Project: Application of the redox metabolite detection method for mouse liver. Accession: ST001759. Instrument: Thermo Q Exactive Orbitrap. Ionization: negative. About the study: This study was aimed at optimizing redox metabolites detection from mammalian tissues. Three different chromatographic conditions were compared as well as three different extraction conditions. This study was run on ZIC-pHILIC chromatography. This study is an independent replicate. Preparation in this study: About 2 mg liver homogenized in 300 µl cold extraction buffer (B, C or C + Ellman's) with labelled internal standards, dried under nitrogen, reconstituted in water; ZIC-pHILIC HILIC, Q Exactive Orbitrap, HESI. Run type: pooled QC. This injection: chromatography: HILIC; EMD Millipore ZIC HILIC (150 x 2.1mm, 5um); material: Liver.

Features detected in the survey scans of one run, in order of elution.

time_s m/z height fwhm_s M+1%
725 282.964 1.8e4 10 -
725 201.986 1.8e4 9 -
725 134.961 1.8e4 11 -
725 266.151 1.8e4 9 -
727 107.991 1.7e5 24 -
727 279.233 1.6e5 4 20
727 135.986 8.0e4 24 -
727 197.971 6.8e4 15 -
727 168.984 6.3e4 22 -
727 198.004 5.3e4 20 -
727 198.062 4.2e4 20 -
727 167.989 3.8e4 22 -
727 399.901 3.4e4 20 -
727 221.182 3.4e4 13 -
727 339.928 3.4e4 22 -
727 275.935 3.3e4 23 -
727 159.066 2.9e4 123 -
727 142.051 2.6e4 88 -
727 471.890 2.3e4 13 -
727 314.886 2.0e4 15 -
727 238.889 2.0e4 7 -
727 425.881 1.9e4 17 -
727 462.897 1.8e4 9 -
727 269.212 1.8e4 11 -
728 281.969 2.4e4 11 -
729 325.933 1.4e5 21 -
729 253.944 9.2e4 24 -
729 136.994 6.1e4 22 -
729 145.123 4.1e4 221 -
729 237.967 3.2e4 7 -
729 462.926 3.1e4 10 -
729 317.945 3.1e4 14 -
729 461.904 3.1e4 19 -
729 166.023 3.0e4 162 -
729 157.051 2.8e4 24 -
729 117.056 2.6e4 186 -
729 233.191 2.5e4 11 -
729 86.025 2.5e4 13 -
729 341.907 2.3e4 17 -
729 159.103 2.2e4 48 -
729 145.014 2.0e4 11 -
729 361.910 1.9e4 24 -
731 418.963 7.5e4 15 19
732 198.002 7.8e4 26 -
732 365.926 6.5e4 22 -
732 98.490 6.4e4 22 -
732 440.945 5.2e4 16 -
732 277.959 4.3e4 20 -
732 198.016 4.3e4 11 -
732 431.898 3.1e4 7 -
732 338.989 2.6e4 27 -
732 110.000 2.2e4 11 -
732 317.953 2.1e4 9 -
732 456.909 1.8e4 11 -
733 604.071 4.1e4 13 28
734 80.965 1.5e5 567 -
734 359.909 5.8e4 23 -
734 230.530 5.7e4 13 -
734 154.002 3.7e4 17 -
734 154.960 2.9e4 9 -
734 502.919 2.3e4 16 -
734 638.033 2.0e4 11 -
734 562.875 1.8e4 4 -
734 163.040 1.8e4 9 -
735 462.067 3.7e4 13 -
736 78.959 4.7e4 39 -
736 298.047 3.0e4 23 -
736 197.959 2.7e4 28 -
736 123.986 2.6e4 22 -
736 145.087 2.3e4 15 -
738 259.985 1.2e5 10 -
738 138.986 1.0e5 20 -
738 364.991 7.7e4 7 -
738 346.056 7.7e4 7 -
738 154.087 3.4e4 9 -
738 93.018 3.3e4 18 -
738 166.957 3.1e4 150 -
738 465.873 2.9e4 23 -
738 116.072 2.6e4 124 -
738 187.061 2.0e4 31 -
738 301.531 1.8e4 7 -
740 213.143 2.4e4 28 -
743 192.920 3.2e4 77 -
743 131.071 2.6e4 55 -
743 97.030 2.4e4 39 -
743 158.935 2.0e4 20 -
743 280.873 1.9e4 12 -
745 111.045 3.1e4 141 -
745 179.056 2.5e4 26 -
745 207.139 1.9e4 20 -
747 93.019 2.6e4 22 -
747 138.942 2.5e4 44 -
747 96.985 2.4e4 20 -
747 459.327 2.0e4 12 -
747 94.030 1.9e4 33 -
749 85.030 5.8e4 391 -
749 136.962 1.9e4 9 -
749 150.938 1.8e4 9 -
751 229.959 8.7e4 35 -
751 74.994 4.9e4 425 -
